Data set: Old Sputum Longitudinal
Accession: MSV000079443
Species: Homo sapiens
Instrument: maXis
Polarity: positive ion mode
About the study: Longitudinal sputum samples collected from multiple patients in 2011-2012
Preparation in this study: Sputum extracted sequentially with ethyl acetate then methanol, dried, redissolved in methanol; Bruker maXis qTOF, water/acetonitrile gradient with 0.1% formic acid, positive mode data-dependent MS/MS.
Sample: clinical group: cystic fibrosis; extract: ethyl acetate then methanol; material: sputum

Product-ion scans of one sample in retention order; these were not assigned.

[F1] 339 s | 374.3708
88.071   16; 104.988   14; 119.009   17; 123.073   20; 135.073   15; 149.016   15; 255.054   16; 270.266   16; 312.323   100; 313.325   30; 323.072   18; 337.063   16; 356.215   18; 356.344   21

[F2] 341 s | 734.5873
184.067   100; 326.898   17; 327.928   17; 338.298   26; 350.895   18; 393.214   20; 408.715   24; 417.920   18; 419.162   17; 437.194   71; 439.196   16; 476.914   30; 633.260   16; 725.415   17

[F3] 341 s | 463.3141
184.066   70; 228.975   99; 238.980   66; 278.099   100; 305.028   79; 319.165   76; 328.865   79; 332.051   67; 357.361   60; 378.234   64; 405.115   63; 421.773   86; 435.177   66; 450.931   76

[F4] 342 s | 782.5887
82.897   13; 146.973   21; 148.119   15; 184.068   100; 200.131   17; 354.864   15; 362.854   17; 369.345   14; 390.316   14; 437.182   18; 486.222   14; 599.505   23; 691.799   14; 723.495   16

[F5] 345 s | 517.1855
104.101   86; 114.882   70; 144.953   70; 158.956   72; 185.007   72; 283.048   70; 313.287   86; 314.270   73; 363.867   76; 366.875   82; 370.841   80; 373.086   73; 459.243   100; 460.244   72

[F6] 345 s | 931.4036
104.098   13; 182.082   15; 399.214   12; 430.227   13; 437.184   14; 438.161   17; 517.171   100; 518.170   26; 518.328   33; 519.146   21; 519.188   14; 573.104   13; 758.399   16; 775.667   14

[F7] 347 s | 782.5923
121.140   8; 156.098   8; 184.067   100; 188.162   8; 437.191   8; 439.216   8; 447.662   7; 447.923   8; 451.210   13; 575.727   9; 723.491   17; 724.965   8; 767.031   7; 779.370   7

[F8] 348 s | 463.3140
124.999   100; 154.934   77; 179.975   79; 239.042   92; 275.094   94; 281.954   89; 292.293   71; 305.032   76; 305.970   68; 312.319   69; 345.900   85; 356.351   69; 380.105   79; 407.087   98

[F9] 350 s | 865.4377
186.115   14; 226.947   10; 372.037   13; 451.207   100; 452.211   18; 453.164   49; 454.166   35; 455.172   18; 455.535   12; 465.229   11; 539.306   13; 553.256   19; 593.927   11; 735.966   11

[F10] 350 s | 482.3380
104.056   49; 104.100   39; 184.073   100; 186.987   49; 191.173   52; 196.193   44; 229.010   40; 276.952   44; 308.292   44; 339.292   81; 346.874   44; 403.330   50; 408.807   49; 454.266   52

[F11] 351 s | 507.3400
104.097   100; 124.992   50; 177.083   51; 191.016   46; 196.001   54; 336.153   49; 339.180   47; 368.454   54; 390.968   46; 394.991   49; 398.208   46; 423.789   53; 438.199   49; 439.216   49

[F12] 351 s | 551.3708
122.086   64; 184.061   67; 225.003   88; 243.039   100; 272.294   68; 287.048   67; 316.840   77; 352.312   82; 386.915   79; 392.181   80; 427.269   77; 457.022   92; 499.307   83; 513.098   80
